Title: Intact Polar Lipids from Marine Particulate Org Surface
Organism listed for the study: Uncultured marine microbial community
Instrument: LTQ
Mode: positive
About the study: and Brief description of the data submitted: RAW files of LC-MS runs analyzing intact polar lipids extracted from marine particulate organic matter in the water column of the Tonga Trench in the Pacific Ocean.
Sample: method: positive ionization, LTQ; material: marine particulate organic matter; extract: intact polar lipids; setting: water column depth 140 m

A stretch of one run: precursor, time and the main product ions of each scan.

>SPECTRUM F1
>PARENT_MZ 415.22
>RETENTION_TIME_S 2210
|MZ|RelativeIntensity|
|-----|-----|
|133.064|100|
|176.998|76|
|327.158|53|
|371.151|51|
|221.027|40|
|309.151|30|
|265.028|26|
|397.222|16|
|283.188|8|
|353.182|6|
|223.177|5|
|175.011|4|
|239.090|4|
|131.008|3|
|195.092|3|
|218.932|2|
$$$$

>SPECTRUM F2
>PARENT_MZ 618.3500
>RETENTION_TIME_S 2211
|MZ|RelativeIntensity|
|-----|-----|
|564.557|100|
|441.941|86|
|575.986|84|
|515.875|79|
|514.570|54|
|600.569|33|
|519.537|30|
|469.821|24|
|555.674|22|
|599.677|19|
|563.573|19|
|516.998|13|
|513.841|12|
|531.897|11|
|341.077|11|
|506.005|11|
|533.910|10|
|559.808|9|
$$$$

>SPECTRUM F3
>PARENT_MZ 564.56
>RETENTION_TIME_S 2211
|MZ|RelativeIntensity|
|-----|-----|
|461.078|100|
|519.622|89|
|510.827|86|
|469.739|34|
|528.630|18|
|547.051|18|
|190.835|16|
|207.957|16|
|474.685|14|
|452.042|11|
|555.795|11|
|489.166|11|
|341.119|10|
|524.320|10|
|502.112|8|
|398.910|7|
|281.253|7|
|450.261|7|
$$$$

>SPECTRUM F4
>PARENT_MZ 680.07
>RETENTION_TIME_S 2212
|MZ|RelativeIntensity|
|-----|-----|
|661.290|100|
|626.935|58|
|662.524|38|
|648.221|28|
|644.776|24|
|663.442|22|
|619.006|17|
|671.414|16|
|636.784|16|
|567.142|15|
|635.361|15|
|600.811|14|
|658.013|13|
|547.994|12|
|618.205|12|
|623.236|11|
|669.966|11|
|660.506|10|
$$$$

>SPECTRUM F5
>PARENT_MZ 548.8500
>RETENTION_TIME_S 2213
|MZ|RelativeIntensity|
|-----|-----|
|436.702|100|
|428.278|92|
|341.755|53|
|221.110|47|
|309.198|31|
|319.735|23|
|199.036|23|
|357.193|23|
|177.050|21|
|526.769|18|
|313.291|18|
|242.971|13|
|504.919|13|
|353.000|12|
|265.066|11|
|437.345|11|
|401.236|11|
|295.678|9|
$$$$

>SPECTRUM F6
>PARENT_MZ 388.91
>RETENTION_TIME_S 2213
|MZ|RelativeIntensity|
|-----|-----|
|371.140|100|
|370.452|12|
|195.020|10|
|372.127|9|
|122.122|2|
|353.165|2|
$$$$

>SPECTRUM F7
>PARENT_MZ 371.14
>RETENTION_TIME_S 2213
|MZ|RelativeIntensity|
|-----|-----|
|329.038|100|
|132.986|38|
|353.117|30|
|195.046|30|
|177.079|28|
|283.171|20|
|311.011|19|
|327.297|7|
|265.215|6|
|309.121|6|
|116.940|6|
|268.971|5|
|295.050|5|
|286.838|5|
|315.282|3|
|202.929|3|
|237.300|3|
$$$$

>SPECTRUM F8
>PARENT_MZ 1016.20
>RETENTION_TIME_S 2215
|MZ|RelativeIntensity|
|-----|-----|
|495.406|100|
|285.207|55|
|512.995|42|
|997.370|28|
|512.287|21|
|979.402|16|
|998.514|15|
|996.670|13|
|674.919|10|
|999.781|10|
|511.408|10|
|313.365|10|
|493.470|7|
|674.195|6|
|960.650|6|
|961.803|5|
|981.371|5|
|989.118|4|
$$$$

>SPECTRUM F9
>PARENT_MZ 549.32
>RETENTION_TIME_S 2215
|MZ|RelativeIntensity|
|-----|-----|
|540.863|100|
|414.951|43|
|532.204|13|
|475.054|13|
|355.689|11|
|406.233|10|
|399.742|9|
|377.753|7|
|496.999|7|
|385.198|6|
|531.027|5|
|221.149|5|
|518.923|5|
|341.136|5|
|532.884|4|
|476.216|4|
|406.922|4|
|317.672|4|
$$$$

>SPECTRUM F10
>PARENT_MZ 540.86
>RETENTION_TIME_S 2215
|MZ|RelativeIntensity|
|-----|-----|
|406.127|100|
|414.709|79|
|221.057|45|
|243.085|21|
|177.083|19|
|264.976|16|
|385.320|14|
|377.733|13|
|447.550|12|
|199.014|12|
|518.727|12|
|341.069|12|
|353.103|11|
|520.323|11|
|464.268|9|
|517.084|8|
|406.814|8|
|309.155|8|
$$$$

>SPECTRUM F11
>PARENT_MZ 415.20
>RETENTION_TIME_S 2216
|MZ|RelativeIntensity|
|-----|-----|
|132.985|100|
|177.032|83|
|327.237|49|
|371.166|48|
|221.101|46|
|309.136|30|
|265.084|27|
|397.142|18|
|283.196|11|
|239.184|7|
|175.026|6|
|353.186|6|
|223.091|4|
|131.044|3|
|219.011|2|
$$$$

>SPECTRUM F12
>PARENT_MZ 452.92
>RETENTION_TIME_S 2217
|MZ|RelativeIntensity|
|-----|-----|
|221.021|100|
|430.742|79|
|165.074|64|
|209.097|53|
|199.037|50|
|311.684|40|
|243.175|34|
|408.676|29|
|177.152|29|
|132.950|29|
|265.057|28|
|308.906|27|
|353.361|22|
|444.057|19|
|429.101|18|
|288.010|18|
|332.158|15|
|268.303|15|
$$$$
